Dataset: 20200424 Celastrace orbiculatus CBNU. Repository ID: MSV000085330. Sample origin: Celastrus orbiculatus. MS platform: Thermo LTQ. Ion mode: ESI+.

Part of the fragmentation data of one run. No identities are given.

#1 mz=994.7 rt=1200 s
331.2 3
387.3 3
389.5 3
413.3 3
425.5 3
429.4 5
431.4 6
443.4 8
449.4 45
451.3 4
497.4 5
513.5 4
515.5 10
531.3 5
533.5 3
595.5 4
601.4 3
603.6 6
621.6 38
639.5 86
657.5 100
671.7 3
713.6 55
731.7 5
909.7 75
927.7 100
941.9 3
945.8 11

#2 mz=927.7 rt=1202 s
319.3 2
331.6 2
345.4 1
359.6 2
377.2 1
425.5 4
429.6 1
443.5 3
449.4 4
453.4 1
461.3 1
479.5 2
513.5 1
515.4 4
529.5 1
595.8 4
603.6 3
621.6 18
639.5 21
657.8 3
713.7 37
873.9 1
909.8 100

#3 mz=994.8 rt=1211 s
331.4 4
389.4 2
425.3 5
429.5 5
431.4 6
443.4 9
449.4 45
451.4 3
497.4 4
513.4 4
515.4 6
531.3 6
533.5 4
577.6 5
595.6 9
601.4 4
603.6 6
613.6 3
621.5 43
639.6 84
657.5 100
671.6 4
713.7 46
731.7 4
891.7 6
909.8 66
927.7 87
945.7 9

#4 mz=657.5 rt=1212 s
223.1 3
227.1 3
272.1 3
291.3 3
293.4 4
323.3 4
333.5 11
355.3 3
389.2 5
393.4 6
411.5 3
425.5 7
429.4 4
433.4 3
443.4 14
449.2 6
451.6 3
453.4 3
469.5 7
513.5 7
531.3 3
533.7 4
577.6 4
579.7 3
595.7 5
613.7 7
621.6 20
639.6 100

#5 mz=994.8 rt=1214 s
331.3 4
387.3 3
389.4 3
413.4 3
425.4 3
429.4 7
431.6 4
443.4 6
449.4 51
497.5 4
513.4 5
515.5 9
531.3 8
577.5 3
595.7 4
601.5 4
603.5 7
621.5 41
639.5 84
653.8 3
657.5 100
671.6 4
713.6 49
731.7 5
891.7 4
909.7 70
927.7 96
945.8 11

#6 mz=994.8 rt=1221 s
331.3 5
389.4 4
405.4 3
413.5 3
425.4 4
429.4 6
431.3 7
443.5 7
449.4 49
469.3 3
513.4 4
515.5 9
531.4 6
577.5 4
595.7 5
601.5 4
603.6 7
621.6 39
639.5 74
657.5 100
671.6 4
689.7 3
713.6 50
731.7 4
891.8 5
909.7 61
927.7 84
945.7 9

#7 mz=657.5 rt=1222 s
259.1 4
281.2 4
307.3 3
319.0 5
331.3 6
333.1 3
371.3 4
387.5 5
389.3 7
411.4 4
425.4 5
431.4 3
443.4 16
449.2 10
451.5 9
469.6 8
473.3 4
501.6 3
513.5 10
515.6 5
531.5 7
565.6 7
577.5 6
579.5 7
595.6 12
603.7 4
621.8 9
639.6 100

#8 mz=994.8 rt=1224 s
331.2 6
387.4 3
411.4 2
413.4 3
425.4 5
429.5 4
431.5 6
443.4 8
449.4 55
451.4 3
497.5 6
513.4 3
515.6 7
531.3 7
577.7 4
595.7 7
603.6 6
621.6 44
639.5 81
657.5 100
659.6 2
671.7 3
713.6 50
731.6 4
891.7 7
909.8 76
927.8 99
945.6 11

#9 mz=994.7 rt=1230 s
321.4 4
331.3 6
387.4 3
389.4 4
405.4 3
425.4 5
429.4 6
443.5 6
449.4 44
451.4 5
497.4 4
513.4 4
515.4 9
531.4 3
595.6 3
603.6 6
621.5 39
639.6 73
653.6 4
657.5 100
671.6 5
689.7 3
713.7 50
731.6 3
891.7 6
909.7 63
927.7 83
945.8 9

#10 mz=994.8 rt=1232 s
331.2 3
367.4 2
413.4 3
425.4 6
429.4 4
431.5 8
443.5 5
449.4 55
513.5 6
515.5 8
531.5 4
533.4 3
577.5 4
595.6 7
601.4 5
603.6 5
621.6 45
639.5 88
641.5 3
657.5 98
659.6 3
671.6 4
713.7 45
731.6 3
891.6 4
909.7 61
927.6 100
945.7 9

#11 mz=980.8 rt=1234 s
331.3 5
355.3 2
405.4 3
413.4 3
425.3 6
429.4 9
431.4 5
443.5 7
449.4 48
461.5 3
489.5 3
513.5 3
515.5 4
531.3 5
533.4 4
577.5 3
587.3 3
595.7 6
603.7 3
621.6 46
639.5 84
657.6 100
689.6 5
699.7 51
717.8 4
895.7 64
913.6 88
931.8 9

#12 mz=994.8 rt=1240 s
331.2 4
387.3 4
389.4 4
413.3 4
425.5 4
429.4 6
443.3 13
449.4 50
451.5 4
479.5 3
497.4 8
513.6 4
515.4 10
531.4 9
577.7 3
595.6 7
601.2 4
603.6 5
621.6 52
639.5 90
653.5 4
657.6 100
713.7 44
891.7 5
909.7 59
927.1 13
927.8 84
945.8 11

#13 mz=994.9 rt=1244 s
331.3 6
389.3 5
405.3 3
429.5 3
431.4 6
443.4 9
449.4 54
451.4 4
469.5 3
513.4 4
515.6 9
531.5 7
577.7 3
595.7 3
601.3 5
603.5 4
613.7 4
621.6 41
639.5 92
657.5 100
671.6 4
689.7 4
713.7 48
891.8 4
909.2 7
909.8 54
927.7 90
945.7 9

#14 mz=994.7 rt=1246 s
331.3 4
371.4 3
405.5 5
413.4 3
425.3 5
431.5 7
443.5 10
448.8 3
449.4 42
513.6 3
515.5 7
531.4 6
577.6 4
585.6 3
595.6 5
601.5 3
603.7 5
621.5 37
639.6 100
653.7 3
657.6 90
671.5 6
713.6 51
731.8 3
891.6 6
909.7 66
927.7 89
945.8 11

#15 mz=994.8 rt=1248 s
319.2 3
331.3 5
387.3 4
389.4 5
405.5 2
425.4 6
429.4 5
431.5 6
435.6 2
443.5 5
449.4 55
451.4 5
459.4 3
469.5 2
497.4 3
515.5 11
531.7 7
595.6 5
601.4 3
603.4 6
621.6 57
639.5 76
657.5 100
671.6 3
713.7 47
909.7 76
927.6 96
945.6 13

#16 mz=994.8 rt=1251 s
331.2 3
369.2 3
411.5 4
413.5 6
429.6 3
431.5 5
433.5 3
443.5 4
449.4 48
451.5 4
497.4 6
513.3 4
515.5 6
531.5 6
555.5 3
577.8 4
595.6 10
603.6 6
621.6 41
639.6 86
657.6 91
659.3 4
671.6 11
713.7 47
891.7 4
909.8 59
927.7 100
945.9 11

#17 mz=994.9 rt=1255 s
331.3 3
369.5 4
387.3 3
389.4 5
425.4 5
429.4 7
431.4 8
443.4 11
449.4 49
451.4 4
473.7 4
513.5 3
515.4 7
531.4 7
595.6 5
601.1 3
603.6 8
621.6 44
639.6 73
645.1 3
657.5 100
671.7 3
713.6 47
731.6 3
891.7 3
909.7 60
927.8 79
945.8 11

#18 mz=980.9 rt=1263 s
331.2 5
389.4 3
405.4 8
413.1 5
425.4 3
431.5 11
443.6 4
449.4 37
451.7 3
453.4 4
469.5 4
503.6 3
515.3 9
531.6 5
595.4 3
603.5 6
621.6 36
639.6 100
657.5 91
671.6 3
685.8 3
689.9 4
699.6 45
784.1 4
877.8 6
895.8 52
913.7 76
931.8 9

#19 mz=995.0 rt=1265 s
331.2 5
373.6 3
425.4 6
429.4 7
431.5 6
443.5 6
449.4 48
451.3 7
497.6 3
513.6 4
515.4 7
531.1 5
595.5 6
603.4 4
613.7 5
621.6 46
639.5 99
653.6 5
657.6 100
659.3 4
671.8 5
689.6 5
713.6 45
743.8 4
891.7 10
909.8 72
927.7 94
945.7 11

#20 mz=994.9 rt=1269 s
369.6 3
389.5 4
405.3 4
413.5 4
429.4 8
431.4 4
443.5 10
449.4 37
497.5 4
513.4 3
515.4 7
533.5 3
547.5 3
561.5 5
577.6 3
595.6 6
601.4 3
603.7 4
621.6 34
639.6 100
657.6 69
671.5 4
689.7 4
713.5 35
891.6 4
909.7 52
927.7 64
945.8 12

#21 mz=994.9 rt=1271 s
317.4 3
331.3 7
389.4 3
405.5 4
413.4 3
425.5 4
429.5 8
431.5 4
443.5 10
449.5 39
451.5 3
513.3 3
515.3 10
517.4 5
531.4 5
603.8 4
613.5 4
621.6 39
639.6 63
653.5 5
657.6 90
713.6 50
731.6 4
891.8 5
909.7 65
927.7 100
941.8 4
945.8 18

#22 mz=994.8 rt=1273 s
331.3 4
393.5 5
425.5 7
429.4 6
431.3 7
443.4 3
449.3 54
459.4 3
489.5 4
497.5 9
513.3 9
515.4 7
517.6 4
529.3 4
531.4 13
561.5 4
603.6 7
621.5 48
639.5 100
640.6 3
653.6 4
657.6 80
699.5 3
713.6 43
731.7 4
909.9 56
927.6 95
945.6 13

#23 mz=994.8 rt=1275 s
389.6 3
413.5 8
425.5 8
429.5 4
431.5 3
449.5 45
451.6 3
469.5 7
479.6 3
481.0 3
513.5 7
515.3 9
531.3 7
533.4 4
577.7 5
585.7 3
595.6 3
603.6 10
621.6 45
639.6 85
653.4 4
657.5 100
658.3 4
671.5 6
713.6 27
909.8 42
927.7 73
945.7 7

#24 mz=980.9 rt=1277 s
281.3 2
319.3 4
331.2 4
389.5 6
412.6 3
425.3 2
429.6 6
443.2 6
449.3 35
451.5 5
513.6 2
515.6 6
531.3 10
595.6 3
603.3 5
621.5 27
639.6 51
657.6 100
689.5 3
699.7 27
715.1 2
717.5 3
877.8 4
895.7 61
913.1 3
913.8 59
927.5 3
931.8 10

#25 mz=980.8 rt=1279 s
279.4 4
319.3 4
327.2 4
369.3 6
389.5 4
425.2 6
429.5 5
431.3 4
443.4 7
449.4 43
473.4 4
481.4 4
497.3 6
513.5 4
515.4 11
521.7 4
531.3 3
587.4 3
595.5 4
603.5 8
621.6 35
639.5 63
657.6 100
689.6 3
699.6 56
895.7 55
913.8 94
931.7 12

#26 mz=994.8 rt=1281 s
293.1 4
331.3 8
387.4 5
407.3 4
425.5 6
429.5 8
431.3 4
449.4 45
451.5 7
497.6 4
513.4 5
515.3 14
531.5 7
533.4 4
595.5 9
601.4 5
603.7 11
613.6 5
621.0 6
621.7 47
639.5 77
657.5 95
695.6 4
713.7 40
731.9 4
909.7 84
927.7 100
945.6 11

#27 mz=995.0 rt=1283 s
331.1 4
351.5 6
361.2 5
395.4 3
425.2 4
429.5 18
449.4 57
469.3 5
497.5 4
515.3 13
531.5 3
547.3 4
577.4 5
595.6 11
621.6 22
635.8 5
639.5 100
653.9 5
657.6 83
659.5 6
671.5 5
689.7 6
713.7 61
909.8 73
927.7 67
941.6 7
946.0 31
959.6 4

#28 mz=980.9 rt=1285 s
319.1 6
331.3 5
353.4 8
387.2 3
405.5 6
429.4 6
443.4 7
449.4 48
451.3 6
461.5 4
469.2 3
503.4 4
513.4 5
515.4 11
531.5 11
559.6 4
577.4 4
587.7 4
595.6 7
621.0 5
621.7 27
639.5 72
645.6 4
657.6 100
699.7 26
895.8 25
913.8 64
931.7 11

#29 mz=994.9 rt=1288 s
305.3 3
309.1 2
343.2 4
369.3 4
387.4 3
405.2 4
413.5 5
425.5 10
431.4 7
443.3 10
449.4 27
469.5 7
489.5 3
515.2 5
561.3 3
595.8 4
603.6 3
613.4 4
621.6 32
639.6 66
657.6 100
671.4 10
713.6 32
731.5 4
734.9 3
909.6 57
927.7 66
945.8 6

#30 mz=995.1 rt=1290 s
317.4 3
331.1 3
343.7 3
363.6 3
387.5 4
429.5 14
431.3 8
443.4 8
449.3 32
451.3 7
495.5 4
513.3 4
515.5 7
583.7 3
595.4 7
603.6 14
621.6 35
639.6 70
640.7 3
657.7 100
671.4 3
687.6 5
713.6 39
891.7 7
909.8 52
927.7 93
928.6 5
945.9 13

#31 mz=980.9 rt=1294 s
313.3 7
331.3 11
351.3 4
371.4 3
377.4 4
389.1 4
429.4 14
431.5 5
443.5 4
449.5 43
479.4 7
531.2 3
567.7 6
587.4 6
595.8 6
603.4 5
621.6 44
639.5 69
657.6 58
673.5 4
689.7 4
699.6 54
711.7 6
717.4 12
877.7 7
895.6 67
913.7 100
931.9 10

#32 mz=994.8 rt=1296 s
277.2 4
319.2 6
369.6 3
389.5 7
429.3 5
437.4 5
443.6 4
449.3 59
453.4 7
469.6 7
471.5 3
515.6 6
531.2 9
539.9 4
541.7 3
555.6 3
595.6 10
601.2 4
603.7 18
607.6 3
621.6 52
639.6 88
657.7 62
713.7 59
731.7 3
909.8 87
927.7 100
945.7 11

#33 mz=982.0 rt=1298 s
281.2 6
331.4 9
383.4 7
443.5 6
449.4 43
450.3 52
479.6 6
513.8 10
515.8 20
621.6 44
622.6 19
631.0 6
639.5 40
640.6 68
657.5 31
658.5 100
659.8 8
685.2 6
699.6 27
700.7 38
711.8 6
712.4 6
834.8 9
896.1 24
896.9 43
914.8 95
932.7 19
938.0 15

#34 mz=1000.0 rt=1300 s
679.5 1
697.8 1
729.5 4
906.9 1
933.0 1
949.6 1
950.2 4
955.9 10
957.0 11
967.8 2
968.9 2
981.9 100
982.9 59

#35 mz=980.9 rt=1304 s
281.4 4
303.5 6
389.4 6
393.4 3
413.4 5
415.3 4
419.5 3
429.4 4
431.4 7
443.6 4
449.3 43
497.4 5
513.4 3
531.3 7
533.5 4
585.6 9
595.7 17
621.6 32
639.6 48
653.8 4
657.6 100
699.7 28
717.5 4
859.9 3
877.3 4
895.7 54
913.7 79
931.4 16

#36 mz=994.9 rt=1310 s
387.5 3
425.5 8
429.6 5
449.4 50
457.5 2
477.3 3
479.6 5
513.6 3
515.4 11
561.6 5
577.5 6
579.7 2
584.0 4
601.7 4
603.5 5
613.5 5
621.5 40
639.6 61
653.9 3
657.6 100
659.4 3
672.1 2
689.4 3
713.6 40
808.9 5
891.7 11
909.7 46
927.6 87

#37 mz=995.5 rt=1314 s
317.4 4
369.4 5
412.4 4
429.5 6
431.0 8
449.4 54
450.4 8
515.6 7
516.3 5
531.5 10
595.6 6
613.6 8
621.6 31
622.5 15
635.5 5
638.9 6
639.6 76
640.6 10
657.6 100
658.7 27
713.6 40
714.6 12
909.7 54
910.8 28
927.7 85
928.8 53
946.0 6
946.7 7

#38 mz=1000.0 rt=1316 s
711.9 2
729.7 7
753.8 1
937.8 1
949.7 5
951.0 2
956.0 16
956.9 7
967.9 4
968.9 4
981.8 100
983.0 48

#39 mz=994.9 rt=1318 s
321.2 3
353.4 6
357.0 4
373.2 4
389.4 2
399.5 3
425.7 3
429.4 7
431.2 6
443.4 4
449.4 36
515.2 7
531.3 6
555.5 3
577.8 7
595.5 3
601.6 5
613.7 4
621.6 30
639.6 55
657.6 100
667.7 3
671.6 11
713.7 34
909.7 49
927.2 4
927.8 51
945.9 9

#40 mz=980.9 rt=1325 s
329.4 4
331.3 12
405.7 3
429.4 4
431.4 3
443.5 12
449.5 19
453.6 5
469.1 4
491.7 4
497.6 9
515.5 11
531.2 5
577.7 8
595.5 10
603.7 6
613.5 4
621.6 57
629.9 4
639.6 75
657.6 79
671.6 14
685.3 4
699.7 57
718.0 4
895.7 61
913.7 100
938.0 5

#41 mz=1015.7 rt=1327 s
677.8 6
712.7 6
730.7 4
731.7 5
745.5 34
746.8 3
795.7 7
799.3 5
948.9 13
965.7 45
966.8 12
972.0 76
973.0 6
983.9 34
996.7 3
997.9 100
999.0 17

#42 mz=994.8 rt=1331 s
321.1 2
331.1 6
365.0 2
395.6 2
413.3 6
425.5 8
443.5 2
449.3 50
453.8 3
467.4 3
471.5 6
477.8 2
495.2 4
531.2 4
547.6 7
587.2 2
595.5 6
621.6 20
639.4 59
657.5 100
671.4 6
713.6 47
731.9 2
785.6 5
891.5 3
909.8 50
927.7 69
945.7 11

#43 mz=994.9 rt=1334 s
295.1 4
331.4 5
353.5 3
387.3 9
405.5 7
431.4 5
449.4 16
451.5 16
469.6 8
477.3 6
481.2 7
497.1 5
501.6 5
515.5 4
531.7 5
601.5 6
603.5 10
621.6 43
639.6 78
657.6 100
687.6 4
713.8 32
743.5 4
891.2 7
909.2 11
909.9 64
927.8 71
945.6 4

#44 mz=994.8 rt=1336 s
318.9 4
331.3 6
389.5 8
425.4 7
429.4 10
431.6 9
437.4 4
443.5 16
449.4 46
497.4 5
515.3 11
517.4 8
533.2 4
559.6 4
577.7 5
595.5 10
601.6 6
621.7 33
639.6 99
653.5 4
657.6 100
671.7 10
713.7 50
891.8 8
909.2 10
909.8 55
927.1 10
927.8 82

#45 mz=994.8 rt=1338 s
287.3 5
333.4 4
369.5 4
389.4 5
395.6 5
405.3 4
429.5 5
443.3 6
449.4 35
469.5 8
497.2 5
513.7 3
577.6 5
595.6 3
601.6 3
603.5 7
621.6 45
639.7 81
653.6 4
657.5 68
658.1 7
658.8 3
689.9 4
713.6 40
731.7 3
909.7 100
927.6 100
945.6 3

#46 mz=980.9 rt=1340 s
331.4 4
405.2 4
413.5 5
425.4 7
443.6 3
449.4 28
497.4 5
503.2 5
513.6 5
515.3 8
531.5 9
547.5 3
577.4 5
587.5 3
595.6 7
603.6 6
621.6 51
639.6 69
657.6 100
671.5 5
689.5 4
699.5 35
711.9 6
717.7 5
895.7 55
910.0 4
913.7 67
931.1 10

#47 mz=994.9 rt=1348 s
371.7 6
389.4 4
405.5 3
413.3 4
429.4 5
431.4 6
433.5 3
443.4 3
449.4 36
487.5 3
496.5 4
513.5 7
515.4 20
531.6 5
561.0 3
577.7 6
595.6 5
601.3 3
603.4 4
621.5 31
639.6 58
657.5 100
671.6 5
713.7 45
909.7 75
926.2 5
927.7 73
945.7 11

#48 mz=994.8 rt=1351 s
331.3 6
387.5 10
405.4 13
429.2 9
431.4 10
449.3 35
455.5 10
471.7 5
503.8 8
515.4 34
531.5 23
577.7 6
595.6 21
601.6 15
603.6 16
621.6 62
637.8 12
639.6 95
653.8 6
657.6 100
658.2 5
713.7 71
725.6 5
909.8 93
910.4 5
927.6 100
942.0 5
959.7 5

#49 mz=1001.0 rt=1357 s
645.7 1
730.6 2
745.6 2
754.8 2
933.0 2
940.1 3
951.8 3
956.9 6
957.9 10
969.8 5
982.9 100
983.9 39

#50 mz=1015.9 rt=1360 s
730.8 2
731.6 6
745.7 19
769.7 3
922.0 3
948.9 2
965.8 15
966.7 9
971.9 94
973.0 16
983.8 9
984.9 29
997.8 100
998.9 30

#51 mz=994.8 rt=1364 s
305.2 4
367.3 8
393.5 6
395.2 7
411.3 4
429.5 20
431.5 13
443.5 4
449.5 58
451.6 9
497.4 12
515.3 10
531.6 11
561.4 15
603.7 10
613.8 6
621.6 38
639.6 100
657.6 96
659.7 5
671.4 5
689.7 5
705.7 8
711.4 5
713.8 30
731.7 4
909.5 61
927.9 70
